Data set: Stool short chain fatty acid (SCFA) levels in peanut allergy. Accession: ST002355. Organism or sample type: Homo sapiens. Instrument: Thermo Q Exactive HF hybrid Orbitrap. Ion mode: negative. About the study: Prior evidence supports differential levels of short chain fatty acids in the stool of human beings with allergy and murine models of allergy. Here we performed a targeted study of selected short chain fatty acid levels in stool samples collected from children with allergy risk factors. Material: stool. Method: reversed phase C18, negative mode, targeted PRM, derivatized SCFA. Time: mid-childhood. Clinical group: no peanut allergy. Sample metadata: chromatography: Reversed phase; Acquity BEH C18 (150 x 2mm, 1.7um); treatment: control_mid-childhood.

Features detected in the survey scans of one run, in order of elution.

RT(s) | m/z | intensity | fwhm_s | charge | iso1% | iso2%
562 | 265.8895 | 1.5e4 | 15 | - | - | -
562 | 371.1891 | 1.0e4 | 9 | - | - | -
562 | 168.9191 | 6.4e3 | 2 | - | - | -
562 | 154.9949 | 6.0e3 | 4 | - | - | -
562 | 215.9294 | 1.4e4 | 2 | - | - | -
562 | 169.8325 | 8.0e3 | 8 | - | - | -
562 | 444.8904 | 7.0e3 | 3 | - | - | -
562 | 292.9864 | 6.7e3 | 11 | - | - | -
562 | 171.1015 | 5.9e3 | 2 | - | - | -
562 | 314.9234 | 8.4e3 | 6 | - | - | -
562 | 217.9273 | 1.6e4 | 3 | - | - | -
562 | 190.9463 | 1.1e4 | 12 | - | - | -
562 | 253.9545 | 8.6e3 | 11 | - | - | -
562 | 243.9555 | 7.4e3 | 6 | - | - | -
562 | 389.8910 | 7.0e3 | 3 | - | - | -
562 | 168.9478 | 6.9e3 | 6 | - | - | -
562 | 402.1855 | 6.8e3 | 3 | - | - | -
562 | 426.8475 | 6.1e3 | 2 | - | - | -
563 | 493.1484 | 8.1e3 | 4 | - | - | -
563 | 328.1300 | 6.5e3 | 7 | - | - | -
563 | 207.9752 | 6.0e3 | 3 | - | - | -
563 | 267.8475 | 1.2e4 | 13 | - | - | -
563 | 430.8599 | 8.9e3 | 13 | - | - | -
563 | 321.1566 | 8.4e3 | 3 | - | - | -
563 | 389.0378 | 7.8e3 | 2 | - | - | -
563 | 228.0951 | 6.0e3 | 4 | - | - | -
563 | 332.0763 | 2.1e4 | 3 | - | - | -
563 | 488.0802 | 1.1e4 | 13 | - | - | -
563 | 165.8932 | 1.1e4 | 10 | - | - | -
563 | 477.0101 | 1.1e4 | 2 | - | - | -
564 | 199.8986 | 1.3e4 | 11 | - | - | -
564 | 449.0149 | 1.1e4 | 2 | - | - | -
564 | 435.0432 | 1.0e4 | 2 | - | - | -
564 | 425.0956 | 7.9e3 | 10 | - | - | -
564 | 254.9051 | 7.8e3 | 8 | - | - | -
564 | 286.9694 | 7.1e3 | 10 | - | - | -
564 | 313.1278 | 6.9e3 | 7 | - | - | -
564 | 203.0554 | 6.6e3 | 8 | - | - | -
564 | 234.1574 | 6.2e3 | 9 | - | - | -
564 | 248.9089 | 1.0e4 | 12 | - | - | -
564 | 461.0371 | 8.1e3 | 2 | - | - | -
564 | 476.0014 | 8.1e3 | 2 | - | - | -
564 | 273.1339 | 6.6e3 | 6 | - | - | -
564 | 395.0715 | 6.1e3 | 2 | - | - | -
564 | 467.0539 | 1.0e4 | 3 | - | - | -
564 | 285.1703 | 8.3e3 | 6 | - | - | -
564 | 411.1453 | 7.8e3 | 6 | - | - | -
564 | 244.8875 | 6.5e3 | 2 | - | - | -
564 | 199.9388 | 6.4e3 | 5 | - | - | -
564 | 386.8617 | 6.2e3 | 4 | - | - | -
565 | 325.1653 | 8.2e3 | 4 | - | - | -
565 | 179.9016 | 8.1e3 | 12 | - | - | -
565 | 274.9598 | 6.4e3 | 3 | - | - | -
565 | 162.8379 | 6.2e3 | 5 | - | - | -
565 | 265.8504 | 1.9e4 | 77 | - | - | -
565 | 247.9230 | 1.3e4 | 4 | - | - | -
565 | 212.1000 | 7.9e3 | 5 | - | - | -
565 | 455.1418 | 6.8e3 | 4 | - | - | -
565 | 392.8691 | 6.1e3 | 4 | - | - | -
565 | 345.9011 | 7.9e3 | 11 | - | - | -
565 | 245.1024 | 6.0e3 | 4 | - | - | -
565 | 297.2416 | 2.1e4 | 1 | - | - | -
565 | 383.2070 | 2.0e4 | 4 | 1 | 29 | -
565 | 337.2015 | 1.5e4 | 4 | - | - | -
565 | 460.0855 | 1.0e4 | 14 | - | - | -
565 | 385.8793 | 9.6e3 | 12 | - | - | -
565 | 339.9080 | 7.4e3 | 2 | - | - | -
565 | 187.9408 | 6.3e3 | 7 | - | - | -
565 | 275.9055 | 6.0e3 | 6 | - | - | -
566 | 261.8919 | 9.3e3 | 10 | - | - | -
566 | 196.9209 | 8.2e3 | 12 | - | - | -
566 | 228.9933 | 6.5e3 | 2 | - | - | -
566 | 439.1402 | 1.7e4 | 9 | - | - | -
566 | 495.0876 | 1.3e4 | 4 | - | - | -
566 | 464.8778 | 7.5e3 | 8 | - | - | -
566 | 369.1735 | 6.6e3 | 3 | - | - | -
566 | 153.8673 | 5.9e3 | 5 | - | - | -
566 | 463.0770 | 1.2e4 | 3 | - | - | -
566 | 345.1701 | 9.1e3 | 4 | - | - | -
566 | 338.0721 | 6.2e3 | 1 | - | - | -
567 | 336.0752 | 2.1e4 | 3 | - | - | -
567 | 490.0958 | 2.1e4 | 3 | - | - | -
567 | 459.1265 | 1.4e4 | 3 | - | - | -
567 | 208.0718 | 8.3e3 | 11 | - | - | -
567 | 263.8889 | 6.9e3 | 10 | - | - | -
567 | 165.0545 | 1.0e4 | 14 | - | - | -
567 | 373.1489 | 9.9e3 | 12 | - | - | -
567 | 459.8837 | 6.3e3 | 2 | - | - | -
568 | 297.0614 | 2.1e4 | 9 | - | - | -
568 | 150.9456 | 8.8e3 | 13 | - | - | -
568 | 253.1440 | 1.9e4 | 11 | - | - | -
568 | 356.1146 | 1.2e4 | 13 | - | - | -
568 | 178.8142 | 9.7e3 | 12 | - | - | -
568 | 395.1503 | 7.6e3 | 5 | - | - | -
568 | 201.0759 | 7.5e3 | 2 | - | - | -
568 | 249.9042 | 1.1e4 | 13 | - | - | -
568 | 291.8833 | 1.0e4 | 12 | - | - | -
568 | 399.0426 | 9.3e3 | 3 | - | - | -
568 | 171.0263 | 8.6e3 | 12 | - | - | -
568 | 190.9035 | 6.3e3 | 2 | - | - | -
569 | 321.0464 | 1.8e4 | 5 | - | - | -
569 | 328.1663 | 1.1e4 | 5 | - | - | -
569 | 423.1454 | 2.3e4 | 1 | - | - | -
569 | 322.8862 | 1.5e4 | 13 | - | - | -
569 | 473.0469 | 1.1e4 | 2 | - | - | -
569 | 397.0775 | 9.6e3 | 13 | - | - | -
569 | 339.0188 | 1.4e4 | 4 | - | - | -
569 | 218.9815 | 1.2e4 | 15 | - | - | -
570 | 343.0429 | 2.5e4 | 5 | - | - | -
570 | 353.1028 | 2.1e4 | 4 | - | - | -
570 | 200.9854 | 1.2e4 | 4 | - | - | -
570 | 442.0034 | 2.4e4 | 4 | - | - | -
570 | 278.0929 | 2.4e4 | 4 | - | - | -
570 | 223.1272 | 1.8e4 | 4 | - | - | -
570 | 415.0424 | 1.4e4 | 4 | - | - | -
570 | 369.0802 | 1.3e4 | 3 | - | - | -
570 | 229.1437 | 1.0e4 | 6 | - | - | -
571 | 319.0484 | 2.3e4 | 4 | - | - | -
571 | 337.0210 | 2.2e4 | 5 | - | - | -
571 | 409.0350 | 1.8e4 | 4 | - | - | -
571 | 486.1737 | 1.8e4 | 3 | - | - | -
571 | 152.0453 | 1.7e4 | 3 | - | - | -
571 | 358.1407 | 1.4e4 | 4 | - | - | -
571 | 333.1046 | 1.4e4 | 2 | - | - | -
571 | 329.1423 | 1.3e4 | 15 | - | - | -
571 | 411.0305 | 1.2e4 | 4 | - | - | -
571 | 376.0129 | 2.3e4 | 3 | - | - | -
571 | 196.1162 | 1.8e4 | 4 | - | - | -
571 | 340.0081 | 1.7e4 | 5 | - | - | -
571 | 339.0474 | 1.7e4 | 4 | - | - | -
571 | 356.9235 | 1.7e4 | 5 | - | - | -
571 | 385.0478 | 1.6e4 | 4 | - | - | -
571 | 156.8942 | 1.5e4 | 18 | - | - | -
571 | 277.0141 | 1.5e4 | 4 | - | - | -
571 | 315.1386 | 1.5e4 | 5 | - | - | -
571 | 277.1781 | 1.5e4 | 4 | - | - | -
571 | 297.0805 | 1.5e4 | 3 | - | - | -
571 | 327.1385 | 1.5e4 | 3 | - | - | -
571 | 346.0415 | 1.4e4 | 3 | - | - | -
571 | 394.8908 | 1.1e4 | 12 | - | - | -
571 | 333.0148 | 2.1e4 | 5 | - | - | -
571 | 354.1186 | 2.0e4 | 4 | - | - | -
571 | 313.1278 | 1.6e4 | 2 | - | - | -
571 | 199.0966 | 1.2e4 | 7 | - | - | -
571 | 224.9206 | 1.1e4 | 32 | - | - | -
571 | 301.1118 | 1.1e4 | 3 | - | - | -
572 | 215.0090 | 2.0e4 | 3 | - | - | -
572 | 162.0184 | 8.3e3 | 3 | - | - | -
572 | 174.9143 | 1.3e4 | 4 | - | - | -
572 | 395.1290 | 1.3e4 | 3 | - | - | -
572 | 180.9288 | 1.2e4 | 17 | - | - | -
572 | 180.8986 | 1.2e4 | 3 | - | - | -
572 | 228.9595 | 1.0e4 | 3 | - | - | -
572 | 185.0808 | 1.6e4 | 2 | - | - | -
572 | 174.9961 | 1.6e4 | 41 | - | - | -
573 | 224.7231 | 1.1e4 | 2 | - | - | -
573 | 283.0852 | 1.1e4 | 62 | - | - | -
573 | 316.8962 | 9.8e3 | 15 | - | - | -
573 | 313.1111 | 9.5e3 | 9 | - | - | -
573 | 397.2202 | 9.1e3 | 2 | - | - | -
573 | 196.9429 | 7.1e3 | 20 | - | - | -
573 | 286.9694 | 6.7e3 | 5 | - | - | -
573 | 196.9460 | 1.4e4 | 4 | - | - | -
573 | 285.1702 | 1.1e4 | 7 | - | - | -
573 | 174.9141 | 1.0e4 | 1 | - | - | -
573 | 279.0845 | 8.6e3 | 17 | - | - | -
573 | 221.9020 | 8.5e3 | 2 | - | - | -
573 | 403.8778 | 9.3e3 | 5 | - | - | -
573 | 200.1283 | 8.3e3 | 20 | - | - | -
573 | 417.0816 | 6.4e3 | 5 | - | - | -
574 | 197.9392 | 1.6e4 | 40 | - | - | -
574 | 178.8143 | 8.6e3 | 7 | - | - | -
574 | 176.8162 | 8.0e3 | 2 | - | - | -
574 | 159.1014 | 1.0e4 | 8 | - | - | -
574 | 168.0290 | 9.1e3 | 30 | - | - | -
574 | 428.1137 | 8.0e3 | 2 | - | - | -
574 | 303.1596 | 7.3e3 | 2 | - | - | -
574 | 329.1258 | 1.5e4 | 3 | - | - | -
574 | 302.1074 | 1.1e4 | 1 | - | - | -
574 | 257.1753 | 7.1e3 | 4 | - | - | -
574 | 336.1752 | 1.8e4 | 4 | - | - | -
574 | 203.0554 | 9.7e3 | 16 | - | - | -
574 | 365.8884 | 8.5e3 | 11 | - | - | -
574 | 383.2071 | 8.0e3 | 5 | - | - | -
574 | 254.9051 | 5.9e3 | 7 | - | - | -
575 | 212.1001 | 6.2e3 | 6 | - | - | -
575 | 162.0184 | 8.1e3 | 2 | - | - | -
575 | 308.1558 | 7.6e3 | 12 | - | - | -
575 | 380.1589 | 6.2e3 | 2 | - | - | -
576 | 287.1285 | 7.1e3 | 2 | - | - | -
576 | 459.8837 | 6.4e3 | 6 | - | - | -
576 | 197.9221 | 6.0e3 | 3 | - | - | -
576 | 360.8573 | 7.4e3 | 27 | - | - | -
576 | 254.9204 | 6.0e3 | 3 | - | - | -
577 | 197.1537 | 1.4e4 | 8 | - | - | -
577 | 182.9204 | 6.5e3 | 14 | - | - | -
577 | 297.0627 | 2.0e4 | 10 | - | - | -
577 | 309.1316 | 1.1e4 | 8 | - | - | -
577 | 323.1495 | 1.0e4 | 6 | - | - | -
577 | 235.8619 | 7.7e3 | 7 | - | - | -
